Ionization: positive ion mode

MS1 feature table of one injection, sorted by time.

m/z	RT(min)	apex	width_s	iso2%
101.505	9.75	6.1e0	9	-
114.982	9.77	5.7e0	7	-
125.973	9.77	4.1e0	6	-
114.967	9.79	1.2e1	5	-
140.995	9.79	1.0e1	3	-
142.955	9.79	5.1e0	5	-
184.987	9.80	2.3e1	3	-
139.993	9.80	1.3e1	4	-
125.988	9.80	5.1e0	4	-
156.995	9.81	5.1e0	3	-
262.870	9.81	3.0e0	5	-
149.021	9.81	3.0e0	3	-
156.968	9.82	9.1e0	5	-
148.966	9.82	4.1e0	6	-
113.016	9.84	1.2e1	2	-
101.503	9.84	4.1e0	4	-
112.957	9.85	1.5e1	3	-
117.967	9.85	5.2e0	4	-
153.990	9.86	7.5e0	3	-
149.024	9.86	6.5e0	3	-
188.975	9.86	3.5e0	4	-
165.984	9.88	8.1e0	4	-
149.960	9.88	6.1e0	5	-
259.896	9.89	5.1e0	4	-
141.957	9.89	3.1e1	10	-
169.985	9.89	1.3e1	5	-
461.270	9.89	5.1e0	4	-
139.986	9.90	2.0e1	4	-
149.016	9.90	3.0e0	4	-
147.957	9.92	4.1e0	3	-
159.965	9.93	1.4e1	11	-
114.972	9.93	1.1e1	5	-
101.962	9.93	4.1e0	6	-
199.985	9.94	9.1e0	6	-
101.074	9.94	7.1e0	5	-
275.202	9.94	6.1e0	5	-
416.214	9.94	4.1e0	4	-
138.975	9.94	4.1e0	5	-
182.985	9.95	1.5e1	4	-
447.271	9.96	8.1e0	5	-
432.241	9.96	5.1e0	4	-
199.978	9.96	4.1e0	3	-
100.011	9.97	1.0e1	6	-
241.883	9.98	1.9e1	4	-
147.076	9.98	3.0e0	4	-
157.034	9.98	3.0e0	5	-
184.988	10.00	2.4e1	5	-
102.033	10.00	5.2e0	3	-
158.007	10.00	1.6e1	4	-
102.014	10.00	7.5e0	3	-
114.072	10.00	6.1e0	4	-
182.959	10.00	6.1e0	3	-
143.957	10.01	1.9e1	6	-
112.966	10.01	1.0e1	3	-
183.088	10.01	8.1e0	4	-
110.519	10.01	5.1e0	3	-
111.985	10.02	1.7e1	14	-
111.518	10.03	1.5e1	6	-
112.519	10.03	1.3e1	5	-
101.071	10.03	9.1e0	10	-
416.221	10.04	8.1e0	4	-
145.933	10.05	1.2e1	6	-
140.961	10.05	9.1e0	4	-
144.982	10.05	4.1e0	4	-
159.969	10.05	1.3e1	3	-
188.961	10.05	3.0e0	4	-
128.955	10.06	4.1e1	5	-
102.008	10.06	5.1e0	4	-
337.241	10.07	1.1e1	7	-
446.235	10.07	6.1e0	5	-
145.964	10.08	9.1e0	6	-
101.006	10.08	5.1e0	5	-
347.285	10.08	4.1e0	6	-
114.016	10.08	3.0e0	5	-
460.268	10.09	9.6e0	3	-
115.964	10.10	2.2e1	16	-
110.518	10.10	7.1e0	3	-
111.521	10.10	2.7e1	3	-
140.996	10.12	1.9e1	6	-
142.994	10.13	9.1e0	4	-
115.969	10.15	2.0e1	4	-
143.964	10.16	2.1e1	7	-
149.134	10.16	4.1e0	4	-
346.291	10.17	2.4e1	7	-
699.340	10.17	2.1e1	3	-
153.978	10.18	7.5e0	7	-
102.132	10.18	4.5e0	4	-
415.214	10.19	1.7e1	5	-
110.515	10.19	6.1e0	11	-
147.937	10.19	3.0e0	6	-
149.959	10.20	5.1e0	4	-
114.076	10.20	4.1e0	7	-
659.373	10.21	1.7e1	9	-
111.983	10.21	1.7e1	6	-
169.980	10.21	1.6e1	5	-
360.306	10.21	1.3e1	3	-
125.970	10.21	7.1e0	6	-
165.989	10.21	6.1e0	4	-
139.988	10.21	2.6e1	7	-
694.405	10.21	2.6e1	9	-
366.137	10.21	1.0e1	6	-
140.956	10.22	5.1e0	4	-
204.966	10.24	7.1e0	5	-
699.360	10.25	1.6e1	3	-
254.938	10.25	4.1e0	3	-
143.958	10.26	1.9e1	7	-
499.307	10.26	4.1e0	4	-
124.958	10.27	5.1e0	6	-
476.275	10.27	4.3e1	11	-
460.262	10.27	1.3e1	8	-
101.503	10.27	3.0e0	3	-
171.989	10.28	8.0e0	6	-
404.830	10.28	3.0e0	3	-
659.381	10.29	1.5e1	4	-
700.348	10.29	8.1e0	3	-
213.886	10.29	4.1e0	4	-
165.992	10.30	7.1e0	4	-
141.004	10.32	1.1e1	3	-
171.995	10.32	1.2e1	5	-
101.069	10.32	5.1e0	4	-
253.215	10.32	4.1e0	4	-
116.968	10.32	3.0e0	5	-
147.965	10.32	3.0e0	3	-
223.989	10.33	1.0e1	3	-
182.189	10.33	3.0e0	3	-
182.982	10.34	1.6e1	9	-
360.305	10.34	1.2e1	4	-
129.953	10.35	3.0e0	5	-
128.953	10.36	3.5e1	13	-
236.948	10.36	6.1e0	3	-
141.960	10.38	4.4e1	5	-
114.974	10.38	8.1e0	6	-
102.014	10.38	6.5e0	6	-
109.519	10.38	4.1e0	7	-
100.010	10.38	8.1e0	7	-
158.002	10.39	1.6e1	5	-
113.015	10.39	1.6e1	6	-
516.318	10.39	6.1e0	4	-
165.991	10.42	8.1e0	4	-
102.510	10.42	5.1e0	4	-
595.277	10.43	1.9e1	3	-
159.965	10.43	1.3e1	5	-
390.324	10.43	6.1e0	5	-
700.345	10.43	2.2e1	3	37
355.270	10.43	7.3e0	7	-
731.294	10.44	3.8e1	9	-
130.011	10.44	1.0e1	5	-
115.965	10.45	2.2e1	8	-
293.203	10.45	2.0e1	3	-
111.985	10.45	1.4e1	3	-
144.983	10.45	7.1e0	3	-
101.075	10.45	6.1e0	5	-
149.986	10.45	3.0e0	3	-
354.280	10.46	3.3e1	4	-
112.960	10.46	1.3e1	8	-
154.991	10.47	1.6e1	6	-
392.597	10.48	3.0e0	6	-
335.257	10.49	3.3e1	3	-
171.986	10.49	6.1e0	3	-
130.004	10.49	1.2e1	4	-
131.973	10.49	5.5e0	4	-
279.219	10.49	5.1e0	6	-
263.225	10.49	3.0e0	4	-
695.401	10.52	1.8e1	3	-
497.307	10.52	1.8e1	4	-
696.419	10.53	9.1e0	4	-
171.996	10.54	7.1e0	4	-
415.224	10.54	6.1e0	2	-
126.964	10.54	4.3e0	4	-
367.143	10.54	3.4e1	7	-
492.279	10.54	1.6e1	4	-
112.086	10.55	7.1e0	4	-
114.016	10.55	3.0e0	8	-
694.411	10.56	4.2e1	4	-
112.962	10.56	1.4e1	6	-
112.517	10.56	1.1e1	5	-
185.990	10.56	6.1e0	3	-
223.990	10.57	4.1e0	4	-
477.286	10.58	3.4e1	6	-
113.018	10.58	1.3e1	6	-
201.005	10.58	5.1e0	5	-
141.966	10.59	4.1e1	4	-
102.022	10.59	8.1e0	6	-
336.265	10.59	7.3e0	4	-
142.998	10.59	6.1e0	4	-
102.128	10.60	5.1e0	4	-
130.968	10.60	3.6e1	39	-
110.018	10.60	3.5e1	46	-
287.624	10.60	9.8e0	8	-
287.126	10.60	6.1e0	3	-
139.988	10.61	2.2e1	5	-
143.960	10.61	1.9e1	4	-
367.149	10.62	1.5e1	7	-
518.028	10.62	5.1e0	8	-
346.103	10.62	4.1e0	4	-
140.984	10.63	8.9e0	4	-
243.223	10.63	3.0e0	3	-
112.515	10.64	1.4e1	4	-
258.894	10.64	1.1e1	4	-
140.951	10.64	5.1e0	3	-
113.013	10.65	1.4e1	5	-
261.228	10.65	1.2e1	6	-
115.967	10.65	2.2e1	7	-
243.889	10.65	7.1e0	5	-
165.988	10.66	8.1e0	4	-
110.520	10.66	6.1e0	14	-
695.399	10.67	1.2e1	4	-
101.069	10.67	1.1e1	3	-
149.036	10.70	6.1e0	5	-
114.072	10.70	4.1e0	3	-
100.509	10.71	2.8e1	8	-
130.008	10.71	1.1e1	4	-
128.954	10.71	3.4e1	16	-
730.279	10.72	3.0e1	6	-
145.936	10.72	1.4e1	4	-
293.215	10.72	8.1e0	4	-
618.223	10.72	3.0e0	3	-
154.993	10.73	1.8e1	5	-
306.899	10.73	1.0e1	3	-
130.015	10.73	6.2e0	6	-
186.958	10.74	3.8e1	5	-
115.968	10.75	1.7e1	7	-
275.885	10.75	3.0e0	3	-
158.002	10.76	2.1e1	10	-
112.517	10.76	1.3e1	7	-
114.977	10.76	1.0e1	4	-
412.206	10.76	5.2e0	5	-
146.973	10.76	3.0e0	5	-
144.985	10.76	7.1e0	4	-
701.355	10.76	5.1e0	5	-
413.194	10.76	4.1e0	5	-
184.985	10.77	2.2e1	4	-
112.520	10.77	1.6e1	6	-
243.204	10.77	3.0e0	4	-
141.000	10.78	1.6e1	3	-
731.298	10.78	1.4e1	6	-
453.248	10.78	5.1e0	3	-
163.987	10.78	3.0e0	3	-
112.963	10.79	1.2e1	4	-
114.965	10.79	4.1e0	6	-
137.964	10.79	4.1e0	6	-
110.519	10.80	7.1e0	3	-
331.123	10.80	5.1e0	5	-
111.981	10.81	2.1e1	5	-
577.271	10.81	1.7e1	5	-
367.657	10.81	8.1e0	3	-
260.892	10.81	4.1e0	3	-
100.009	10.82	1.3e1	4	-
468.351	10.82	3.0e0	5	-
111.521	10.82	2.4e1	10	-
182.984	10.82	1.8e1	7	-
110.935	10.82	3.0e0	4	-
111.517	10.85	1.9e1	5	-
101.074	10.85	9.1e0	5	-
158.005	10.86	1.3e1	10	-
159.966	10.86	1.2e1	6	-
113.522	10.87	3.0e0	3	-
577.280	10.87	1.6e1	4	-
112.522	10.87	1.4e1	7	-
469.126	10.87	6.1e0	3	-
108.965	10.87	4.1e0	3	-
143.049	10.87	4.1e0	4	-
112.089	10.87	3.0e0	6	-
110.524	10.88	6.1e0	5	-
171.995	10.88	6.1e0	4	-
495.297	10.88	3.0e0	3	-
111.985	10.89	1.8e1	6	-
223.996	10.89	6.1e0	2	-
143.963	10.90	2.5e1	15	-
113.014	10.90	1.2e1	12	-
595.290	10.91	9.1e0	6	-
102.131	10.91	6.1e0	7	-
332.144	10.91	4.1e0	4	-
125.973	10.92	8.1e0	4	-
114.014	10.92	5.1e0	5	-
243.878	10.92	5.1e0	5	-
100.958	10.92	5.1e0	5	-
110.016	10.93	3.2e1	3	-
505.255	10.93	3.0e1	5	-
169.979	10.93	1.3e1	4	-
126.965	10.93	8.3e0	6	-
142.961	10.93	7.1e0	5	-
114.076	10.93	4.8e0	3	-
142.989	10.94	7.9e0	6	-
153.127	10.95	4.1e0	5	-
505.265	10.96	3.0e1	7	-
335.257	10.96	9.1e0	10	-
137.988	10.96	5.1e0	4	-
494.330	10.97	1.0e1	5	-
487.242	10.98	2.5e1	12	-
143.959	10.98	2.3e1	5	-
520.266	10.98	1.6e1	3	-
171.989	10.98	1.3e1	6	-
114.968	10.98	1.2e1	6	-
138.980	10.98	5.1e0	5	-
140.944	10.98	4.1e0	3	-
154.993	10.99	1.6e1	4	-
112.957	11.00	1.0e1	4	-
182.190	11.00	7.1e0	4	-
156.959	11.01	7.1e0	3	-
273.170	11.01	4.1e0	4	-
165.983	11.04	9.1e0	3	-
505.257	11.04	3.2e1	7	-
577.276	11.04	1.6e1	7	-
113.016	11.04	1.2e1	4	-
110.019	11.05	4.2e1	55	-
102.128	11.05	7.1e0	5	-
102.087	11.05	3.0e0	4	-
100.509	11.06	3.4e1	26	-
101.066	11.06	1.0e1	4	-
117.964	11.06	8.1e0	3	-
102.033	11.06	8.1e0	4	-
116.974	11.06	4.1e0	4	-
169.980	11.07	1.2e1	5	-
144.980	11.07	7.7e0	6	-
112.976	11.07	6.0e0	4	-
578.271	11.07	4.1e0	5	-
632.179	11.08	1.5e1	6	-
100.014	11.08	1.0e1	6	-
186.958	11.09	3.7e1	3	-
143.963	11.09	2.6e1	4	-
111.521	11.09	2.3e1	20	-
335.257	11.09	9.1e0	10	-
138.973	11.09	5.1e0	4	-
141.986	11.09	1.9e1	4	-
109.519	11.09	4.1e0	7	-
101.070	11.11	1.0e1	5	-
636.203	11.11	6.1e0	2	-
620.248	11.11	3.0e0	3	-
128.950	11.13	3.6e1	12	-
158.002	11.13	1.8e1	7	-
337.273	11.13	1.3e1	3	-
117.960	11.13	1.1e1	6	-
101.014	11.13	5.1e0	3	-
467.125	11.13	3.0e0	5	-
580.282	11.14	2.5e1	4	-
635.207	11.14	2.4e1	6	-
140.996	11.14	1.6e1	11	-
111.980	11.14	1.4e1	6	-
287.130	11.14	4.1e0	4	-
229.159	11.15	4.1e0	4	-
112.522	11.16	1.3e1	4	-
149.958	11.16	6.1e0	2	-
633.202	11.17	2.1e1	4	-
144.984	11.17	9.1e0	5	-
639.173	11.17	7.1e0	3	-
128.953	11.18	2.7e1	12	-
187.973	11.18	5.7e0	4	-
117.954	11.20	1.0e1	4	-
452.233	11.21	1.2e1	2	-
159.972	11.21	1.2e1	7	-
112.518	11.22	1.8e1	9	-
138.967	11.22	6.1e0	8	-
100.511	11.23	2.7e1	5	-
523.292	11.23	2.3e1	9	-
302.966	11.24	3.0e0	6	-
140.993	11.25	1.8e1	10	-
632.173	11.25	1.0e1	5	-
112.959	11.25	8.9e0	4	-
505.251	11.25	3.7e1	6	-
537.312	11.25	1.2e1	5	-
143.958	11.26	2.3e1	4	-
184.989	11.26	2.3e1	6	-
461.192	11.26	6.1e0	4	-
102.010	11.26	3.0e0	5	-
488.251	11.27	4.1e1	13	-
470.235	11.27	2.0e1	4	-
159.963	11.27	1.1e1	3	-
100.509	11.28	3.6e1	9	-
559.176	11.28	2.3e1	3	-
158.006	11.28	1.4e1	3	-
142.988	11.28	9.9e0	9	-
259.208	11.29	1.6e1	5	-
334.250	11.30	3.5e1	6	-
171.976	11.30	3.0e0	4	-
130.966	11.31	2.8e1	23	-
113.017	11.32	1.9e1	4	-
101.508	11.32	6.1e0	3	-
635.195	11.33	2.0e1	4	-
489.255	11.33	2.0e1	8	-
633.199	11.34	1.6e1	5	-
130.010	11.34	9.1e0	7	-
243.891	11.34	8.1e0	4	-
110.522	11.34	7.1e0	10	-
223.988	11.34	5.1e0	5	-
559.188	11.35	2.1e1	2	-
117.964	11.35	7.1e0	5	-
101.078	11.36	1.1e1	4	-
546.799	11.37	3.0e0	5	-
100.013	11.38	1.1e1	3	-
1024.595	11.38	7.1e0	4	-
102.033	11.38	6.1e0	6	-
143.961	11.41	2.2e1	4	-
287.625	11.41	1.8e1	4	-
138.982	11.41	8.3e0	7	-
582.285	11.41	3.0e0	5	-
128.951	11.42	2.4e1	4	-
111.520	11.42	3.2e1	18	-
637.199	11.42	1.9e1	3	-
596.315	11.42	1.7e1	5	-
